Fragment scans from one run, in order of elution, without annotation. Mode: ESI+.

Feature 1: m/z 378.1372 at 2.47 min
big peaks, above 50% of base peak at m/z 150.0907.
mid-size peaks, 10-50% at m/z 151.0962	270.1469	314.1388	315.1423.
small peaks, below 10% at m/z 114.0898	135.0659	136.0741	200.1258	201.1222	271.1492.

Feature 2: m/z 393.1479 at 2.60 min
big peaks, above 50% of base peak at m/z 132.0792	150.0904	270.1483	375.1374.
mid-size peaks, 10-50% at m/z 133.0855	136.0738	151.0952	252.1363	253.1413	376.1378	393.1494.
small peaks, below 10% at m/z 86.0968	135.0665	271.1496	358.1135	377.1375.

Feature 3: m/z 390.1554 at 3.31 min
big peaks, above 50% of base peak at m/z 344.1507	390.1557.
mid-size peaks, 10-50% at m/z 316.1567	345.1526	372.1415.
small peaks, below 10% at m/z 201.1026	317.1614.

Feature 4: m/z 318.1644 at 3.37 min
big peaks, above 50% of base peak at m/z 180.1006	241.0950	246.1385.
mid-size peaks, 10-50% at m/z 84.0809	124.0741	208.1107	226.0741	227.0684	227.1176	231.1087	240.1002	255.1154	256.0926	283.1083.

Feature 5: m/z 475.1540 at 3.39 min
big peaks, above 50% of base peak at m/z 413.1537.
mid-size peaks, 10-50% at m/z 203.0739	414.1562.
small peaks, below 10% at m/z 202.0673	218.0854	387.1394	415.1541.

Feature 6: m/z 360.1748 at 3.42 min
big peaks, above 50% of base peak at m/z 86.0955	204.0636	360.1782.
mid-size peaks, 10-50% at m/z 99.0431	199.1804	206.0374	261.1348	303.1383	305.1586	331.1711	347.1684	349.1833	357.6660.

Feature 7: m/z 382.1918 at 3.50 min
big peaks, above 50% of base peak at m/z 145.1015	275.1296	382.1902.
mid-size peaks, 10-50% at m/z 69.0330	85.0292	99.0449	173.1006	180.0984	191.1070	261.1312	267.1700	276.1319	331.1727	349.1858	380.2106.

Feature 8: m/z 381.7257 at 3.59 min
big peaks, above 50% of base peak at m/z 89.0588	133.0843	210.0907	359.1862.
mid-size peaks, 10-50% at m/z 84.0789	122.0652	176.1081	177.1105	180.1049	182.0982	218.0983	226.0423	233.0736	240.1061	258.1339	259.1309	260.1271	277.0986	331.2200	337.1684	338.1846.

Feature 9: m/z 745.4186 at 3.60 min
big peaks, above 50% of base peak at m/z 745.4203.
small peaks, below 10% at m/z 89.0573	101.0702	129.0511	130.0860	157.0963	159.0872	187.1084	203.1020	258.1160	288.1180	295.1225	303.1312	742.3853	743.2039.

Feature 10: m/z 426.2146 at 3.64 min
big peaks, above 50% of base peak at m/z 426.2141.
mid-size peaks, 10-50% at m/z 305.1559	347.1662	349.1813	369.1474.
small peaks, below 10% at m/z 89.0571	132.0798	144.0565	173.1038	180.1011	183.0772	257.0665	302.1370	303.1032	303.1480	324.1725	375.2000	393.2108	409.1642	419.2250	423.7173	424.2062.

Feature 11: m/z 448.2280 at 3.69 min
big peaks, above 50% of base peak at m/z 448.2270.
small peaks, below 10% at m/z 69.0302	89.0597	99.0434	110.0709	111.0402	126.0512	133.0865	147.1133	180.1008	262.1031	287.1441	299.0150	331.1681	347.1629	375.2028	391.1985	394.2213	435.2227	437.2399	445.2167	445.7266.

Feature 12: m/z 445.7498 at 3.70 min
big peaks, above 50% of base peak at m/z 87.0459	89.0599	122.0594	133.0843	166.0897	179.0335	198.0537	340.2047	391.1857	443.2008.
mid-size peaks, 10-50% at m/z 278.0980	399.1570.

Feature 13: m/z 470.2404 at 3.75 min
big peaks, above 50% of base peak at m/z 470.2405.
small peaks, below 10% at m/z 69.0326	89.0609	99.0417	133.0847	137.0585	146.0556	164.0724	260.1126	277.1004	305.1556	347.1681	375.1966	391.1922	393.2034	419.2180	435.2196	437.2375	463.2538	467.2668	467.7337	468.2984.

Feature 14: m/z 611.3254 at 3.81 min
big peaks, above 50% of base peak at m/z 611.3253.
mid-size peaks, 10-50% at m/z 608.3171.
small peaks, below 10% at m/z 89.0590	133.0840	137.0566	155.0685	173.0767	177.1105	217.1048	261.1282	305.1563	349.1816	393.2062	437.2356	438.2414	481.2626	503.2525	525.2903	586.2968	608.8173	609.3205	609.8155.

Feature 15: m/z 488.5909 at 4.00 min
big peaks, above 50% of base peak at m/z 437.2376	488.5908.
mid-size peaks, 10-50% at m/z 87.0421	89.0585	111.0433	133.0851	177.1080	189.0461	261.1323	305.1590	349.1833	365.1448	393.2092	438.2406	474.3582	481.2606	482.2657	486.5860	486.9176.
small peaks, below 10% at m/z 166.0880	217.1050	329.1718.

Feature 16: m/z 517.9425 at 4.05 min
big peaks, above 50% of base peak at m/z 517.9396.
mid-size peaks, 10-50% at m/z 89.0594	133.0852	349.1826	393.2118	437.2344	481.2614	515.9344	516.2692.
small peaks, below 10% at m/z 87.0423	144.0765	155.0671	177.1097	217.1001	261.1284	277.0957	305.1554	394.2117	438.2357	463.2593	482.2665	503.2451.

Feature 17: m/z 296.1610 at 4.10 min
big peaks, above 50% of base peak at m/z 124.0746	285.1581.
mid-size peaks, 10-50% at m/z 96.0807	106.0628	110.0591	125.0813	126.0891	136.0739	164.0693	180.0986	211.1214	212.1260	225.1388	270.1357	271.1420	283.1432	286.1645.
small peaks, below 10% at m/z 165.0708	224.1278	226.1442	269.1281	284.1476.

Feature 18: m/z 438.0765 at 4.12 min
big peaks, above 50% of base peak at m/z 183.1152	262.9914.
mid-size peaks, 10-50% at m/z 143.0851	155.0856	157.0984	181.0994	184.1172	197.1337	263.9967	264.9888	265.9918	349.0304	350.0328.
small peaks, below 10% at m/z 124.0761	129.0695	172.9572	182.1040	207.1142	211.9901	215.0882	351.0214	352.0313.

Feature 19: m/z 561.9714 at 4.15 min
big peaks, above 50% of base peak at m/z 561.9661.
mid-size peaks, 10-50% at m/z 89.0591	111.0408	133.0851	177.1124	261.1335	305.1573	349.1804	393.2107	437.2358	438.2384	481.2602	525.2841	559.9602	560.2981.
small peaks, below 10% at m/z 87.0405	137.0594	217.1038	221.1344	482.2628	526.2906	558.2941.

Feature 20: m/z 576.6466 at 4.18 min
big peaks, above 50% of base peak at m/z 576.6429.
mid-size peaks, 10-50% at m/z 89.0591	126.0208	133.0851	177.1104	261.1284	349.1815	393.2100	437.2373	464.2802	481.2608	482.2635	525.2917	526.2871	569.3132	571.3234	574.6353	574.9711.
small peaks, below 10% at m/z 137.0589	305.1569	339.2662	570.3188.

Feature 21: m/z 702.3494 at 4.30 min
big peaks, above 50% of base peak at m/z 454.1987	702.3509.
mid-size peaks, 10-50% at m/z 437.1706	455.2019	578.2770	579.2723.
small peaks, below 10% at m/z 180.1009	343.1671	411.1762	412.1905	438.1759	456.2015	505.2448	577.2736	644.0143.

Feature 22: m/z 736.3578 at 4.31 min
big peaks, above 50% of base peak at m/z 321.1065	343.1639.
mid-size peaks, 10-50% at m/z 232.0940	250.1054	251.1090	262.1075	291.1701	303.0967	305.1123	322.1075	323.1209	344.1649	446.1899	447.1905	467.2416	468.1781	469.1646	486.1852	591.3186	592.3203	593.2620	611.2682.

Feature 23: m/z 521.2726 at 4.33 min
big peaks, above 50% of base peak at m/z 521.2713.
mid-size peaks, 10-50% at m/z 327.1570	328.1597	429.2305.
small peaks, below 10% at m/z 115.0335	124.0757	133.0849	166.0867	309.1414	310.1509	343.1555	419.2032	430.2251.

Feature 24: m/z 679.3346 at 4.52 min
big peaks, above 50% of base peak at m/z 192.1003.
mid-size peaks, 10-50% at m/z 166.0834	193.1031	248.0918	264.0861	266.1008	301.1539	317.1849	343.1645	344.1693	389.1702	429.1672	554.2457.
small peaks, below 10% at m/z 204.0991	220.0946	302.1573	315.1730	357.1807	390.1729	411.1533	430.1673	492.2523.

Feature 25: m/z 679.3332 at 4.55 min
big peaks, above 50% of base peak at m/z 192.1009.
mid-size peaks, 10-50% at m/z 166.0861	204.1044	264.0851	266.1014	291.1695	301.1528	317.1850	343.1668	357.1797	389.1711	390.1771	411.1521	429.1676	493.2497	554.2513.
small peaks, below 10% at m/z 220.0956	327.1688	367.1603	430.1717	492.2465	534.2180.

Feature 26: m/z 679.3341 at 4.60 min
big peaks, above 50% of base peak at m/z 192.1006.
mid-size peaks, 10-50% at m/z 166.0853	264.0856	301.1544	317.1839	343.1664	389.1682	429.1676	554.2498.
small peaks, below 10% at m/z 193.1048	204.1030	265.0919	266.1006	291.1716	318.1883	344.1682	357.1822	367.1685	385.1728	492.2464	536.2435	555.2559.

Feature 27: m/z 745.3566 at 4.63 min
big peaks, above 50% of base peak at m/z 497.2003	620.2717.
mid-size peaks, 10-50% at m/z 451.1980	495.1862	496.1974	498.2074	621.2738	622.2728	745.3576.
small peaks, below 10% at m/z 286.1248	288.1369	343.1638	452.2098	453.2120	498.1601	576.2775	591.3273	623.2885.

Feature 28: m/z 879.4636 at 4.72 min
big peaks, above 50% of base peak at m/z 631.3141	879.4672.
mid-size peaks, 10-50% at m/z 632.3151.
small peaks, below 10% at m/z 454.2963	507.2441	508.2481	633.3253.

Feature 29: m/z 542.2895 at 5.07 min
big peaks, above 50% of base peak at m/z 162.1110.
mid-size peaks, 10-50% at m/z 163.1150	339.1765	483.2154.
small peaks, below 10% at m/z 124.0731	447.2548	461.3270	493.2653	501.3257.

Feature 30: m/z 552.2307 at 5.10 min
big peaks, above 50% of base peak at m/z 395.2261	413.2357	493.1926	511.2034	529.2135.
mid-size peaks, 10-50% at m/z 396.2282	414.2422	431.2466	494.1964	512.2064	530.2166	547.2252.
small peaks, below 10% at m/z 357.2789	432.2514	449.2621	495.1958	513.2048	531.2138.

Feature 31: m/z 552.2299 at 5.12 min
big peaks, above 50% of base peak at m/z 395.2261	413.2359	493.1919	511.2019	529.2145.
mid-size peaks, 10-50% at m/z 396.2281	414.2387	431.2457	494.1951	512.2056	530.2168	547.2218.
small peaks, below 10% at m/z 107.0835	357.2809	397.2316	432.2494	449.2555	467.0330	495.1925	513.2060	531.2150.

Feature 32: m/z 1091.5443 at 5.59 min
big peaks, above 50% of base peak at m/z 1091.5420.
small peaks, below 10% at m/z 413.2661	414.2737	435.2509	445.1402	507.1369	508.1346.

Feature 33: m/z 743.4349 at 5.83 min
big peaks, above 50% of base peak at m/z 743.4354.
small peaks, below 10% at m/z 153.0542	257.1942	449.2621.

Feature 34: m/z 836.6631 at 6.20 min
big peaks, above 50% of base peak at m/z 836.6623.
mid-size peaks, 10-50% at m/z 582.8544.
small peaks, below 10% at m/z 429.2233	583.8511	681.7620	709.7528	724.7443.

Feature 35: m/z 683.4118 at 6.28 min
big peaks, above 50% of base peak at m/z 683.4141.
small peaks, below 10% at m/z 104.1024	461.2013	543.3229.

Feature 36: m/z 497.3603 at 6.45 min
big peaks, above 50% of base peak at m/z 497.3608.
mid-size peaks, 10-50% at m/z 184.0739.
small peaks, below 10% at m/z 121.0975	123.1163	149.1302	159.1199	231.1713	421.3456.

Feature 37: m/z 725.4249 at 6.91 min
big peaks, above 50% of base peak at m/z 725.4247.
small peaks, below 10% at m/z 495.3503	510.2610	723.4241.

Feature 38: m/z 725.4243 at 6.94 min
big peaks, above 50% of base peak at m/z 725.4247.
small peaks, below 10% at m/z 171.0641.

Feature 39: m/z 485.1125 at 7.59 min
big peaks, above 50% of base peak at m/z 319.1078	375.1715	485.1120.
mid-size peaks, 10-50% at m/z 263.0450	431.2322.
small peaks, below 10% at m/z 227.0423	283.0367	376.1745.

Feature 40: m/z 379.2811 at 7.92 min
big peaks, above 50% of base peak at m/z 379.2801.
mid-size peaks, 10-50% at m/z 321.2094	322.2133	339.2202	340.2246.
small peaks, below 10% at m/z 81.0701	114.0206	131.0003	149.0112	223.0493	325.2005	358.2345.

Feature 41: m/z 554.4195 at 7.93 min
big peaks, above 50% of base peak at m/z 244.1499	376.2723.
mid-size peaks, 10-50% at m/z 112.0281	131.0014	207.1297	223.0484	321.2099	339.2213	340.2233	376.7744.
small peaks, below 10% at m/z 95.0827	109.1006	149.0087	265.2542	322.2111	339.2855	357.2332	377.2762	377.7746	395.2477	413.2545.

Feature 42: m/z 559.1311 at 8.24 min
big peaks, above 50% of base peak at m/z 559.1315.
small peaks, below 10% at m/z 207.0330	223.0611	225.0583	227.0369	267.9953	281.0516	282.0492	283.0553	299.0625	356.0680	357.0678.

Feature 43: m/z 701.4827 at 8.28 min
big peaks, above 50% of base peak at m/z 701.4833.
small peaks, below 10% at m/z 701.3866.

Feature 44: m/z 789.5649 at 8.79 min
big peaks, above 50% of base peak at m/z 789.5645.
small peaks, below 10% at m/z 415.2885.

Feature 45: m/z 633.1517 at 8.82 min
big peaks, above 50% of base peak at m/z 633.1511.
small peaks, below 10% at m/z 223.0631	225.0585	226.0562	269.0083	281.0520	283.0384	285.0098	299.0580	301.0590	333.1219	355.0653	356.0660	357.0677	359.0282	431.0862.

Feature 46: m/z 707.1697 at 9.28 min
big peaks, above 50% of base peak at m/z 707.1694.
small peaks, below 10% at m/z 73.0463	184.8879	281.0440	287.0019	355.0702	356.0724	357.0713	358.0683	359.0644	398.9821.

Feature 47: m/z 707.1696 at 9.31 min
big peaks, above 50% of base peak at m/z 707.1675.
small peaks, below 10% at m/z 184.0723	184.8891	284.8090.

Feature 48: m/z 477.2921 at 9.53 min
big peaks, above 50% of base peak at m/z 253.0428	309.1053.
mid-size peaks, 10-50% at m/z 147.1161	184.8869	310.1112	365.1687.
small peaks, below 10% at m/z 254.0446	271.0522	284.8081	307.1091	327.1116	366.1738	405.1991	461.2605.

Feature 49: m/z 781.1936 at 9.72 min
big peaks, above 50% of base peak at m/z 781.1890.
small peaks, below 10% at m/z 184.8893	216.9193	223.0616	283.0476	284.8123	301.0588	343.0206	355.0647	356.0706	357.0694	361.0263	373.0965	400.7360	429.0889	446.7099.

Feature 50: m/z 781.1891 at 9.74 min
big peaks, above 50% of base peak at m/z 781.1889.
mid-size peaks, 10-50% at m/z 342.7727.
small peaks, below 10% at m/z 224.0592	281.0521	284.8110	352.7972	355.0688	357.0716	371.1057.

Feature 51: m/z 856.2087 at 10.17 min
big peaks, above 50% of base peak at m/z 856.2104.
mid-size peaks, 10-50% at m/z 355.0733	357.0676.
small peaks, below 10% at m/z 184.8886	216.9194	373.0984	519.2560.

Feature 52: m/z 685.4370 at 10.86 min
big peaks, above 50% of base peak at m/z 685.4361.
small peaks, below 10% at m/z 216.9207	226.9512.

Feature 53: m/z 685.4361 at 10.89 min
big peaks, above 50% of base peak at m/z 685.4363.

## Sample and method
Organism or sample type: Homo sapiens
Instrument: maXis
Preparation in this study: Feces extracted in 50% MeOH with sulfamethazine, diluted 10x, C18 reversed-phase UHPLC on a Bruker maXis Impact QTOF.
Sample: extract: 50% methanol; method: C18 RP-UHPLC, Bruker maXis Impact; clinical group: HIV infection with opioid and methamphetamine addiction; treatment: no buffer; material: feces
Project: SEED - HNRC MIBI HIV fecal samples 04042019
